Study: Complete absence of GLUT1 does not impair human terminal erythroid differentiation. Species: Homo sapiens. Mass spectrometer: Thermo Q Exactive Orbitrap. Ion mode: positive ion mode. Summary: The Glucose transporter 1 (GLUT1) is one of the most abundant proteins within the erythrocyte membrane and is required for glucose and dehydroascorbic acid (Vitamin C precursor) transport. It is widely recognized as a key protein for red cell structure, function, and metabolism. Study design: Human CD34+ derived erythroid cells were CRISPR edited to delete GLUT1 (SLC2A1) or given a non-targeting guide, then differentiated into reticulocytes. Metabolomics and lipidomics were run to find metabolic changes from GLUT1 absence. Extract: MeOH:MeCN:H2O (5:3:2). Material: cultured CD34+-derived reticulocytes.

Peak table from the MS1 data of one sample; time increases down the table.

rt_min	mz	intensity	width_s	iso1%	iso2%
0.94	392.0397	2.1e4	8	-	-
0.94	77.0019	1.8e4	35	-	-
0.94	97.1017	1.7e4	49	-	-
0.94	628.1937	1.7e4	46	-	-
0.94	135.1168	1.7e4	49	-	-
0.94	215.9115	1.7e4	11	-	-
0.94	159.0061	1.6e4	45	-	-
0.94	102.0999	1.5e4	6	-	-
0.94	436.3416	1.5e4	45	-	-
0.94	404.0884	1.5e4	4	-	-
0.94	244.0801	1.3e4	4	-	-
0.94	71.0500	1.3e4	7	-	-
0.94	169.1222	1.3e4	6	-	-
0.95	372.5444	8.2e4	40	-	-
0.95	102.0135	3.1e4	52	-	-
0.95	238.9273	2.3e4	15	-	-
0.95	225.0602	2.0e4	52	-	-
0.95	222.0394	1.8e4	7	-	-
0.95	306.0700	1.7e4	8	-	-
0.95	742.1949	1.7e4	6	-	-
0.95	143.1065	1.6e4	6	-	-
0.95	280.9951	1.6e4	7	-	-
0.95	413.9689	1.6e4	9	-	-
0.95	169.9771	1.2e4	3	-	-
0.96	212.0551	7.3e4	10	-	-
0.96	240.0499	3.8e4	11	-	-
0.96	237.0907	2.0e4	6	-	-
0.96	410.9643	1.7e4	8	-	-
0.96	660.1716	1.5e4	4	-	-
0.96	242.9822	1.5e4	6	-	-
0.97	258.0605	1.4e5	10	11	-
0.97	97.9693	8.8e4	56	-	-
0.97	297.0820	7.0e4	65	-	-
0.97	411.9723	5.0e4	10	-	-
0.97	380.1116	4.9e4	4	-	-
0.97	582.1569	4.3e4	10	-	-
0.97	90.0090	3.5e4	4	-	-
0.97	188.5015	3.4e4	7	-	-
0.97	361.0357	3.0e4	8	-	-
0.97	145.1042	2.4e4	53	-	-
